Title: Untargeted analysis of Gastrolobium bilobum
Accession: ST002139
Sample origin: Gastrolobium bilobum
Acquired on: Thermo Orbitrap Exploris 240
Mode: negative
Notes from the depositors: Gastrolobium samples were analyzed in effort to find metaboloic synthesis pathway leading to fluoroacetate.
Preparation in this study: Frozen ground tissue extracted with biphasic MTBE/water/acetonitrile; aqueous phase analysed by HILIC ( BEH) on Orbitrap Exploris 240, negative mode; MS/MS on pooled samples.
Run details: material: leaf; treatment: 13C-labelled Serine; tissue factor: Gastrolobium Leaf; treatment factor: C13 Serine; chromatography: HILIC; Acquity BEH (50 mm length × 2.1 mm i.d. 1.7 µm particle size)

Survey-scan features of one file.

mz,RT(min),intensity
296.2234,0.20,8.5e4
262.1448,0.20,8.5e4
456.1438,0.20,5.8e4
284.1141,0.20,2.8e5
227.1289,0.20,2.5e5
475.0712,0.20,2.0e5
301.1043,0.20,1.7e5
473.0739,0.20,1.7e5
477.2818,0.20,1.4e5
243.0874,0.20,1.0e5
435.2713,0.20,9.5e4
407.2076,0.20,9.0e4
439.1910,0.20,8.3e4
370.0543,0.20,8.2e4
439.1536,0.20,7.2e4
458.2393,0.20,5.2e4
68.0142,0.20,5.1e4
315.2542,0.20,3.7e5
331.1875,0.20,3.4e5
183.0047,0.20,3.3e5
500.0923,0.20,3.2e5
333.1668,0.20,1.5e5
303.1562,0.20,1.5e5
304.1684,0.20,1.2e5
282.2073,0.20,1.0e5
378.2501,0.20,1.0e5
195.0662,0.20,8.5e4
382.1846,0.20,7.3e4
388.1616,0.20,6.4e4
434.2679,0.20,6.0e4
321.1667,0.20,5.6e4
163.9857,0.20,4.9e4
249.1496,0.20,3.3e5
216.0989,0.20,3.1e5
279.0946,0.20,3.1e5
495.2570,0.20,1.9e5
135.9710,0.20,8.8e4
527.2675,0.20,7.8e4
319.1507,0.20,7.8e4
330.0919,0.20,7.6e4
319.1892,0.20,5.1e4
117.0193,0.21,4.5e5
239.0563,0.21,1.8e5
153.0193,0.21,1.5e5
51.0315,0.21,1.3e5
207.0774,0.21,1.1e5
270.0732,0.21,6.8e4
458.2725,0.21,6.1e4
288.1813,0.21,5.9e4
336.1164,0.21,5.5e4
245.1031,0.21,5.4e4
478.1719,0.21,2.7e5
72.9931,0.21,1.7e5
225.1133,0.21,1.5e5
364.0102,0.21,1.3e5
345.1320,0.21,1.2e5
279.1628,0.21,1.2e5
115.0037,0.21,1.1e5
420.2356,0.21,9.6e4
377.0696,0.21,7.6e4
316.2576,0.21,7.0e4
317.1720,0.21,5.2e4
621.3467,0.21,5.1e4
259.0031,0.21,4.1e5
57.9757,0.21,2.2e5
134.8947,0.21,1.4e5
332.0219,0.21,1.0e5
155.8741,0.21,9.2e4
215.1652,0.21,8.9e4
291.1602,0.21,8.5e4
327.2905,0.21,7.2e4
157.8719,0.21,6.2e4
385.1322,0.21,6.1e4
205.0718,0.21,5.1e4
225.0170,0.21,4.4e5
299.1865,0.21,3.8e5
158.9250,0.21,2.1e5
418.2199,0.21,2.0e5
307.1891,0.21,7.1e4
465.3187,0.21,5.7e4
472.2487,0.22,3.4e5
213.1132,0.22,1.3e5
409.2530,0.22,1.1e5
455.2589,0.22,1.0e5
542.2240,0.22,8.4e4
227.0600,0.22,5.6e4
194.9790,0.22,5.5e4
211.1339,0.22,5.0e4
285.2436,0.22,4.2e5
211.0612,0.22,2.6e5
499.3275,0.22,1.4e5
315.0511,0.22,9.5e4
371.1165,0.22,6.2e4
329.2334,0.22,4.0e5
267.1602,0.22,3.7e5
364.1616,0.22,2.9e5
270.2075,0.22,1.7e5
308.1212,0.22,1.4e5
182.0095,0.22,7.3e4
497.3118,0.22,6.5e4
